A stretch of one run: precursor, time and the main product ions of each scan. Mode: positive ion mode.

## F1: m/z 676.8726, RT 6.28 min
90.975=9% / 114.096=13% / 128.951=9% / 131.142=9% / 184.068=7% / 200.951=100% / 222.003=7% / 254.926=14% / 265.017=8% / 268.936=6% / 294.888=5% / 334.846=5% / 336.928=31% / 338.347=17% / 339.345=8% / 355.131=8% / 376.891=7% / 387.844=11% / 437.193=6% / 470.887=7% / 478.214=6% / 478.835=6% / 540.988=5% / 542.182=8% / 548.313=8% / 590.811=5% / 610.998=7% / 657.048=6% / 675.338=12%

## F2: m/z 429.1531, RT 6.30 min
80.948=7% / 90.976=100% / 104.992=8% / 116.991=6% / 125.059=10% / 158.963=60% / 167.106=11% / 169.948=7% / 170.964=10% / 184.888=7% / 221.085=7% / 226.954=18% / 287.125=7% / 290.008=8% / 333.080=7%

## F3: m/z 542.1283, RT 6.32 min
86.094=9% / 90.975=24% / 184.886=5% / 200.952=100% / 224.893=12% / 238.935=10% / 242.945=6% / 270.173=7% / 272.913=6% / 283.265=8% / 287.252=8% / 291.917=8% / 299.183=5% / 300.059=11% / 302.058=7% / 304.918=11% / 309.094=8% / 310.925=14% / 336.925=7% / 336.962=8% / 354.127=10% / 360.323=8% / 390.863=10% / 476.885=5% / 485.268=22% / 495.163=7% / 538.947=8% / 539.337=9% / 542.128=37%

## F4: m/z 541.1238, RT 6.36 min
80.947=7% / 90.975=9% / 110.068=6% / 130.159=9% / 167.053=8% / 169.084=7% / 200.952=68% / 206.899=5% / 218.914=8% / 284.031=8% / 284.263=8% / 296.994=10% / 301.057=6% / 329.161=8% / 336.928=5% / 339.014=10% / 341.211=7% / 342.317=6% / 346.210=5% / 358.844=7% / 362.863=11% / 363.184=7% / 400.997=10% / 413.200=6% / 473.153=10% / 507.112=6% / 521.272=6% / 536.848=5% / 541.120=100%

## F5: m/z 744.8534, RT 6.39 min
101.022=10% / 109.025=13% / 158.968=19% / 168.933=10% / 200.956=100% / 201.964=9% / 214.162=9% / 253.074=10% / 264.928=9% / 266.976=9% / 278.909=14% / 296.233=12% / 321.951=9% / 336.851=8% / 336.926=57% / 338.926=9% / 340.361=7% / 352.903=10% / 355.082=14% / 360.022=8% / 360.220=14% / 384.903=12% / 385.916=8% / 401.019=10% / 404.919=15% / 439.116=7% / 462.873=9% / 470.864=9% / 472.895=8% / 496.210=13% / 540.764=15% / 587.193=10% / 603.525=8% / 619.501=8% / 686.069=7% / 723.236=9%

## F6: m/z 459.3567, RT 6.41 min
90.976=5% / 107.083=8% / 128.957=12% / 135.078=8% / 158.966=7% / 182.886=8% / 184.889=9% / 206.105=8% / 223.105=4% / 241.103=5% / 254.986=9% / 262.917=6% / 373.208=6% / 425.276=9% / 432.196=7% / 445.297=7% / 459.359=100%

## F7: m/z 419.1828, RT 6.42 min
90.977=9% / 119.088=15% / 120.095=11% / 128.953=20% / 137.093=13% / 146.984=19% / 161.106=10% / 175.039=9% / 185.047=8% / 208.210=7% / 219.101=7% / 239.067=5% / 252.270=7% / 340.200=4% / 359.225=13% / 383.296=6% / 402.336=7% / 417.254=8% / 419.183=100%

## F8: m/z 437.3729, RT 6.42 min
122.947=19% / 131.089=41% / 147.120=43% / 161.970=32% / 177.127=36% / 184.895=100% / 186.914=45% / 204.029=36% / 213.156=32% / 236.919=32% / 252.878=48% / 263.202=40% / 273.224=19% / 287.164=31% / 290.246=30% / 292.243=22% / 293.969=25% / 303.117=39% / 358.321=23% / 376.327=33% / 385.310=78% / 402.336=28% / 403.317=61% / 404.318=30% / 405.293=27% / 407.180=18% / 419.371=23% / 434.262=24% / 435.236=18%

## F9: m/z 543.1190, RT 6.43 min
90.977=5% / 145.048=6% / 146.985=5% / 155.096=7% / 158.965=5% / 184.881=5% / 199.110=4% / 200.954=57% / 210.182=3% / 234.908=6% / 256.267=6% / 268.935=4% / 309.182=7% / 336.922=3% / 357.194=5% / 360.860=5% / 365.202=3% / 446.904=4% / 498.979=5% / 540.354=4% / 540.529=3% / 541.118=100% / 541.273=3% / 541.349=3% / 541.415=4% / 543.122=32%

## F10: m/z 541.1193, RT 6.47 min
90.979=5% / 104.104=2% / 148.952=2% / 149.041=4% / 167.056=9% / 168.054=3% / 181.091=3% / 184.890=3% / 184.971=5% / 193.080=4% / 197.074=3% / 200.950=37% / 206.115=4% / 226.949=7% / 232.906=3% / 239.087=4% / 242.939=4% / 249.113=3% / 250.170=3% / 265.266=5% / 282.043=2% / 284.295=7% / 286.029=3% / 301.051=2% / 336.930=6% / 361.028=2% / 384.856=3% / 417.033=2% / 498.016=3% / 499.022=2% / 522.469=3% / 541.120=100%

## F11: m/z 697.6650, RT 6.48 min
90.979=8% / 158.963=3% / 200.949=2% / 216.927=2% / 216.944=3% / 226.950=17% / 227.958=2% / 228.956=2% / 233.079=2% / 264.882=2% / 270.985=4% / 315.169=1% / 358.168=2% / 360.108=2% / 360.325=100% / 361.233=2% / 361.325=34% / 362.328=4% / 365.136=2% / 369.893=1% / 377.205=2% / 385.268=3% / 388.810=2% / 411.141=2% / 430.358=3% / 433.230=2% / 438.194=3% / 506.249=2% / 564.989=2% / 565.413=2% / 615.021=2% / 634.789=3% / 640.979=2%

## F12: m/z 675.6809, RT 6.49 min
83.084=8% / 90.975=17% / 97.065=9% / 97.103=8% / 125.095=13% / 128.952=16% / 139.113=6% / 142.959=7% / 149.134=9% / 158.960=9% / 200.953=100% / 209.020=7% / 213.201=8% / 226.945=9% / 237.225=12% / 252.266=6% / 264.925=8% / 310.144=7% / 332.866=6% / 335.136=14% / 335.196=6% / 335.253=8% / 336.927=79% / 337.101=6% / 337.270=8% / 337.930=7% / 338.207=11% / 338.335=14% / 339.340=5% / 350.207=7% / 368.909=12% / 520.828=12% / 572.857=5% / 588.816=5% / 610.334=5% / 673.391=6%

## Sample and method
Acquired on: maXis
Study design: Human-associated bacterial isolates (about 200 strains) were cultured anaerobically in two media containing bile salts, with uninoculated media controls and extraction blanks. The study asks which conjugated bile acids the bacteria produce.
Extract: methanol
Strain: Bacteroides sp. D2
Time: 72 h anaerobic incubation
Medium: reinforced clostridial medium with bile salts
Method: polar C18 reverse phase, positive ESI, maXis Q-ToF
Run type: medium control
Title: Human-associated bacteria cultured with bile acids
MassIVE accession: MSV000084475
